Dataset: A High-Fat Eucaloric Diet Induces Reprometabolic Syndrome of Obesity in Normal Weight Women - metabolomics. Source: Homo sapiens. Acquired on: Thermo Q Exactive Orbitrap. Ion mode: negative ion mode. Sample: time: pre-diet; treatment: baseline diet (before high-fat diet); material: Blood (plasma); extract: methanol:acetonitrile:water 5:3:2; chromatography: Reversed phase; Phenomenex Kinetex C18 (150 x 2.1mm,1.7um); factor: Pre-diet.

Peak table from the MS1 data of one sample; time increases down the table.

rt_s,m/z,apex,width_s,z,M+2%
160,124.058,7.3e4,4,-,-
160,321.205,4.1e5,2,-,-
160,661.491,3.6e5,2,1,-
160,106.036,2.8e5,4,-,-
160,349.206,2.4e5,2,-,-
160,311.296,2.4e5,5,-,-
160,126.066,8.2e4,6,-,-
160,368.265,8.0e4,8,-,-
160,335.221,1.7e5,2,-,-
160,217.073,1.1e5,12,-,-
160,208.062,8.9e4,6,-,-
160,134.046,8.6e4,6,-,-
160,235.074,7.2e4,3,-,-
160,213.097,6.3e4,3,-,-
161,239.060,2.9e5,2,-,-
161,465.359,1.5e5,6,-,-
161,587.340,1.4e5,13,-,-
161,701.541,8.1e4,4,-,-
161,144.043,6.5e4,4,-,-
161,589.337,5.9e4,3,-,-
161,367.262,3.4e5,17,-,-
161,116.923,2.2e5,8,-,-
161,160.934,1.2e5,16,-,-
161,439.343,9.9e4,5,-,-
161,281.127,9.1e4,5,-,-
161,273.111,8.8e4,2,-,-
161,389.344,8.4e4,14,-,-
162,162.086,7.7e4,5,-,-
162,201.906,7.4e4,18,-,-
162,124.014,2.9e5,2,-,-
162,174.041,1.1e5,14,-,-
163,164.046,3.6e5,67,-,-
163,753.626,2.9e5,2,1,-
163,152.045,2.3e5,3,-,-
163,337.192,1.9e5,2,-,-
163,379.159,1.2e5,1,-,-
163,364.211,1.2e5,2,-,-
163,230.068,9.5e4,5,-,-
163,148.087,8.3e4,4,-,-
163,66.008,3.9e5,3,-,-
163,581.456,3.8e5,1,1,-
163,106.036,3.4e5,3,-,-
163,69.808,3.3e5,2,-,-
163,178.061,3.1e5,11,-,-
163,67.726,2.3e5,2,-,-
163,392.283,2.0e5,8,-,-
163,122.054,1.9e5,2,-,-
163,509.362,1.7e5,2,-,-
163,203.057,1.7e5,5,-,-
163,315.210,1.6e5,1,-,-
163,106.044,1.6e5,6,-,-
163,831.603,1.4e5,2,-,-
163,185.057,1.3e5,14,-,-
163,141.066,1.1e5,5,-,-
163,215.093,1.1e5,3,-,-
163,218.068,1.0e5,5,-,-
163,253.084,9.4e4,15,-,-
163,236.094,9.4e4,7,-,-
163,67.838,8.7e4,1,-,-
163,84.020,8.6e4,10,-,-
163,294.111,7.9e4,4,-,-
163,67.726,7.1e4,2,-,-
163,419.151,1.9e5,2,-,-
163,463.344,1.7e5,4,-,-
163,421.333,1.3e5,5,-,-
163,387.294,1.2e5,7,-,-
164,263.105,1.0e5,6,-,-
164,290.116,9.9e4,8,-,-
164,276.100,9.0e4,7,-,-
165,267.100,1.3e5,3,-,-
165,235.074,1.2e5,4,-,-
165,293.180,7.5e4,4,-,-
165,220.084,7.4e4,8,-,-
165,672.353,7.4e4,2,-,-
165,491.375,7.3e4,4,-,-
165,377.274,1.2e5,14,-,-
165,378.293,2.0e5,14,-,-
165,521.389,1.0e5,16,-,-
165,201.957,8.1e4,4,-,-
165,375.262,6.3e4,2,-,-
166,206.068,6.9e4,2,-,-
166,144.043,1.4e5,16,-,-
166,139.061,1.2e5,11,-,-
166,94.028,1.2e5,14,-,-
166,207.088,1.2e5,5,-,-
166,123.038,8.3e4,5,-,-
166,94.979,6.5e4,3,-,-
166,392.320,9.1e4,4,-,-
167,635.544,1.5e5,2,-,-
167,366.269,1.9e5,18,-,-
167,299.259,1.7e5,12,-,-
167,536.381,1.3e5,13,-,-
167,337.206,1.1e5,3,-,-
167,126.030,1.0e5,18,-,-
167,613.385,9.7e4,9,-,-
167,146.965,8.9e4,11,-,-
167,777.564,3.1e5,15,1,-
167,473.385,2.5e5,11,-,-
167,557.458,1.3e5,5,-,-
167,785.671,1.3e5,20,1,-
167,617.483,1.2e5,18,-,-
167,389.344,1.1e5,11,-,-
167,77.013,1.1e5,4,-,-
167,323.221,9.4e4,2,-,-
167,171.138,8.7e4,4,-,-
167,207.105,8.7e4,11,-,-
167,93.824,5.9e4,2,-,-
168,204.089,4.3e5,30,-,-
168,215.105,3.9e5,11,-,-
168,278.116,3.7e5,1,-,-
168,251.105,3.6e5,9,-,-
168,224.094,3.6e5,9,-,-
168,253.121,3.3e5,2,-,-
168,201.078,3.3e5,12,-,-
168,197.083,3.1e5,3,-,-
168,228.089,2.9e5,18,-,-
168,151.061,2.7e5,7,-,-
168,226.110,2.7e5,9,-,-
168,280.132,2.6e5,2,-,-
168,293.127,2.6e5,5,-,-
168,716.525,2.6e5,20,1,-
168,230.105,2.5e5,11,-,-
168,276.101,2.4e5,3,-,-
168,255.100,2.3e5,9,-,-
168,268.132,2.3e5,6,-,-
168,257.116,2.1e5,20,-,-
168,199.098,2.0e5,1,-,-
168,292.132,2.0e5,3,-,-
168,269.116,1.9e5,3,-,-
168,242.105,1.8e5,11,-,-
168,265.121,1.7e5,3,-,-
168,236.094,1.7e5,6,-,-
168,129.045,1.6e5,24,-,-
168,281.127,1.5e5,9,-,-
168,240.089,1.5e5,5,-,-
168,199.081,1.5e5,15,-,-
168,213.078,1.4e5,10,-,-
168,238.110,1.3e5,5,-,-
168,162.086,1.3e5,4,-,-
168,245.116,1.2e5,7,-,-
168,190.062,1.2e5,23,-,-
168,319.143,1.2e5,10,-,-
168,244.084,1.1e5,21,-,-
168,137.054,1.1e5,13,-,-
168,898.491,1.0e5,10,-,-
168,671.297,1.0e5,17,-,-
168,418.344,9.7e4,15,-,-
168,231.089,9.7e4,3,-,-
168,433.333,9.0e4,4,-,-
168,613.330,8.9e4,8,-,-
168,265.096,8.2e4,3,-,-
168,168.077,7.8e4,4,-,-
168,612.386,2.5e5,14,-,-
168,594.376,1.8e5,11,-,-
168,517.390,1.7e5,4,-,-
168,219.088,1.5e5,33,-,-
168,174.086,1.4e5,17,-,-
168,818.593,1.2e5,16,-,-
168,495.318,9.1e4,13,-,-
168,387.294,8.9e4,6,-,-
168,765.557,8.0e4,9,-,-
168,687.579,2.3e5,11,1,-
168,597.529,1.1e5,2,-,-
168,465.307,8.8e4,6,-,-
168,658.337,5.9e4,4,-,-
169,106.036,3.9e5,4,-,-
169,96.008,3.3e5,57,-,-
169,199.062,2.0e5,9,-,-
169,231.100,1.8e5,5,-,-
169,263.105,1.5e5,19,-,-
169,154.040,1.2e5,3,-,-
169,145.059,1.2e5,14,-,-
169,172.051,1.2e5,11,-,-
169,182.950,1.0e5,8,-,-
169,192.088,1.0e5,5,-,-
169,144.019,1.0e5,4,-,-
169,189.041,8.7e4,4,-,-
169,72.008,8.3e4,4,-,-
169,401.291,1.1e5,2,-,-
169,277.184,8.2e4,7,-,-
169,415.307,1.5e5,3,-,-
169,201.906,5.6e4,3,-,-
170,451.326,1.6e5,11,-,-
170,853.580,1.1e5,10,-,-
170,702.543,1.1e5,10,-,-
170,176.065,9.0e4,3,-,-
170,361.279,7.8e4,3,-,-
170,392.309,3.6e5,19,-,-
170,701.595,3.3e5,11,-,-
170,727.549,2.6e5,23,-,-
170,375.319,1.5e5,26,-,-
170,834.529,1.2e5,12,-,-
170,521.390,9.2e4,9,-,-
170,474.389,8.2e4,8,-,-
170,804.577,8.1e4,2,-,-
170,143.070,7.5e4,2,-,-
170,85.173,7.0e4,6,-,-
171,449.295,1.3e5,30,-,-
171,231.089,8.5e4,2,-,-
171,298.157,7.4e4,5,-,-
171,106.046,7.1e4,3,-,-
171,128.009,7.0e4,5,-,-
172,329.288,3.7e5,16,-,-
172,534.355,2.7e5,15,-,-
172,671.351,2.2e5,19,-,-
172,779.575,2.2e5,14,1,-
172,702.598,1.8e5,12,-,-
172,375.269,1.6e5,28,-,-
172,672.353,1.6e5,11,-,-
172,375.314,1.2e5,10,-,-
172,97.328,1.1e5,27,-,-
172,661.560,1.1e5,2,-,-
172,116.034,8.5e4,9,-,-
172,77.013,8.4e4,2,-,-
172,93.824,7.3e4,4,-,-
172,375.262,6.1e4,4,-,-
172,417.341,3.6e5,14,-,-
172,743.544,2.4e5,15,-,-
172,403.325,2.0e5,18,-,-
172,794.571,1.4e5,22,-,-
172,451.292,9.7e4,4,-,-
172,491.375,6.0e4,3,-,-
173,326.188,2.3e5,24,-,-
173,206.076,9.3e4,6,-,-
173,141.029,8.3e4,5,-,-
173,862.554,8.0e4,6,-,-
173,535.354,7.8e4,2,-,-
173,593.374,4.1e5,14,-,-
173,751.548,4.1e5,7,-,-
173,447.349,2.6e5,10,1,-
173,415.322,1.8e5,3,-,-
173,551.363,1.6e5,14,-,-
173,657.336,1.5e5,14,-,-
173,248.080,1.4e5,35,-,-
173,786.673,8.8e4,5,-,-
173,599.368,8.3e4,2,-,-
173,835.534,6.2e4,4,-,-
173,535.405,1.5e5,13,-,-
174,303.112,7.6e4,3,-,-
174,340.204,1.3e5,38,-,-
174,118.003,9.1e4,4,-,-
174,100.003,8.3e4,6,-,-
174,121.003,6.9e4,2,-,-
174,217.084,1.5e5,4,-,-
174,341.270,1.3e5,4,-,-
174,290.116,1.2e5,12,-,-
174,701.540,1.1e5,12,-,-
174,137.054,9.6e4,4,-,-
174,127.014,8.8e4,3,-,-
174,178.081,8.4e4,2,-,-
174,239.069,7.1e4,5,-,-
175,137.082,9.2e4,2,-,-
175,294.111,8.4e4,4,-,-
175,201.957,8.0e4,5,-,-
175,145.038,7.3e4,3,-,-
175,94.040,3.6e5,5,-,-
175,140.045,3.3e5,4,-,-
175,172.070,2.8e5,3,-,-
175,179.057,2.2e5,14,-,-
175,154.061,1.9e5,12,-,-
175,270.111,1.6e5,18,-,-
175,176.046,1.5e5,11,-,-
175,178.073,1.5e5,26,-,-
175,253.096,1.5e5,6,-,-
175,162.030,1.4e5,18,-,-
175,102.008,1.1e5,5,-,-
175,209.058,1.1e5,9,-,-
175,207.088,1.1e5,7,-,-
175,133.943,1.0e5,8,-,-
175,77.013,9.2e4,5,-,-
175,162.086,9.2e4,3,-,-
175,182.950,9.0e4,5,-,-
175,203.068,8.8e4,8,-,-
175,144.019,8.2e4,3,-,-
175,149.035,8.0e4,2,-,-
175,220.084,7.7e4,4,-,-
175,128.009,9.5e4,2,-,-
176,375.314,9.4e4,2,-,-
176,277.184,9.1e4,2,-,-
176,116.034,7.9e4,2,-,-
176,592.467,7.8e4,2,-,-
176,119.035,3.7e5,2,-,-
176,362.286,1.8e5,22,-,-
176,65.059,1.7e5,4,-,-
176,613.560,1.4e5,13,-,-
176,338.240,1.2e5,3,-,-
176,186.041,1.1e5,5,-,-
176,76.986,8.7e4,7,-,-
176,147.055,8.2e4,4,-,-
177,265.148,3.9e5,41,-,-
177,232.084,1.4e5,51,-,-
177,367.358,1.3e5,6,-,-
177,411.348,1.1e5,5,-,-
177,185.027,1.1e5,35,-,-
177,752.554,1.1e5,21,-,-
177,313.165,8.4e4,2,-,-
177,214.084,1.1e5,3,-,-
177,729.626,4.3e5,3,1,-
177,323.221,3.7e5,4,1,-
177,242.176,3.6e5,3,-,-
177,663.507,2.3e5,3,1,-
177,495.318,2.1e5,3,-,-
177,418.344,9.6e4,4,-,-
178,315.254,3.1e5,3,-,-
178,395.151,1.3e5,2,-,-
178,789.593,1.3e5,1,-,-
178,217.073,1.2e5,62,-,-
178,339.266,1.2e5,3,-,-
178,119.035,4.2e5,2,-,-
178,203.104,1.2e5,18,-,-
178,116.934,1.2e5,4,-,-
178,101.034,1.0e5,28,-,-
178,192.088,9.4e4,31,-,-
178,559.471,3.4e5,2,1,-
178,807.604,3.2e5,3,1,-
178,166.061,2.3e5,19,-,-
178,573.453,2.1e5,4,-,-
178,67.950,1.8e5,3,-,-
178,282.111,1.6e5,24,-,-
178,374.282,1.6e5,2,-,-
178,307.143,1.6e5,25,-,-
178,194.049,1.5e5,16,-,-
178,861.550,1.5e5,11,-,-
178,320.271,1.4e5,3,-,-
178,213.078,1.1e5,17,-,-
178,280.095,7.8e4,2,-,-
178,669.299,7.5e4,4,-,-
178,365.281,6.9e4,2,-,-
179,312.172,2.6e5,24,-,-
179,473.364,1.6e5,8,-,-
179,423.349,7.7e4,2,-,-
179,755.642,4.3e5,3,1,27
179,299.259,7.7e4,2,-,-
179,137.071,7.3e4,5,-,-
179,116.924,4.2e5,5,-,-
179,834.621,1.9e5,2,-,-
179,400.297,1.7e5,3,-,-
179,346.286,1.3e5,2,-,-
179,379.297,1.0e5,3,-,-
179,295.143,7.3e4,4,-,-
180,67.950,4.3e5,2,-,-
180,341.270,2.0e5,2,-,-
180,317.226,1.9e5,2,-,-
180,68.062,1.4e5,2,-,-
180,521.334,1.3e5,2,-,-
180,443.357,1.3e5,2,-,-
180,393.313,1.2e5,2,-,-
180,815.608,1.1e5,2,-,-
180,293.180,1.0e5,29,-,-
180,313.079,9.2e4,3,-,-
180,349.236,3.3e5,3,-,-
180,245.116,1.0e5,5,-,-
180,147.055,9.7e4,9,-,-
180,309.175,9.2e4,12,-,-
180,119.035,4.0e5,3,-,-
180,124.014,3.9e5,1,-,-
180,363.252,3.4e5,3,-,-
180,833.619,2.7e5,3,-,-
180,131.009,2.4e5,2,-,-
180,167.020,2.1e5,4,-,-
180,84.019,1.6e5,19,-,-
180,112.998,1.6e5,9,-,-
180,421.167,1.2e5,2,-,-
180,139.061,1.1e5,19,-,-
180,201.097,1.1e5,26,-,-
180,156.031,1.1e5,2,-,-
180,185.066,1.0e5,3,-,-
180,127.014,9.8e4,3,-,-
180,154.040,8.5e4,4,-,-
180,211.081,8.4e4,4,-,-
180,215.093,8.1e4,13,-,-
180,185.070,7.4e4,2,-,-
181,449.364,1.2e5,8,-,-
181,110.023,1.0e5,24,-,-
181,159.942,7.2e4,8,-,-
181,133.040,3.4e5,61,-,-
181,243.100,3.0e5,5,-,-
181,129.045,1.2e5,46,-,-
181,199.098,1.2e5,4,-,-
181,178.081,8.2e4,3,-,-
181,128.024,7.3e4,3,-,-
182,133.943,1.1e5,3,-,-
182,94.028,8.6e4,4,-,-
182,94.979,7.5e4,6,-,-
182,351.203,7.9e4,8,-,-
182,591.464,4.2e5,5,1,-
182,389.336,1.8e5,16,-,-
182,617.483,9.8e4,4,-,-
182,468.289,9.1e4,9,-,-
182,206.068,8.6e4,2,-,-
182,509.362,8.0e4,2,-,-
182,317.127,7.5e4,4,-,-
182,97.328,7.3e4,8,-,-
183,535.352,9.2e4,6,-,-
183,241.217,9.1e4,11,-,-
183,637.560,8.7e4,2,-,-
183,119.035,4.1e5,5,-,-
183,258.100,9.3e4,4,-,-
183,294.111,8.4e4,4,-,-
183,284.127,7.4e4,3,-,-
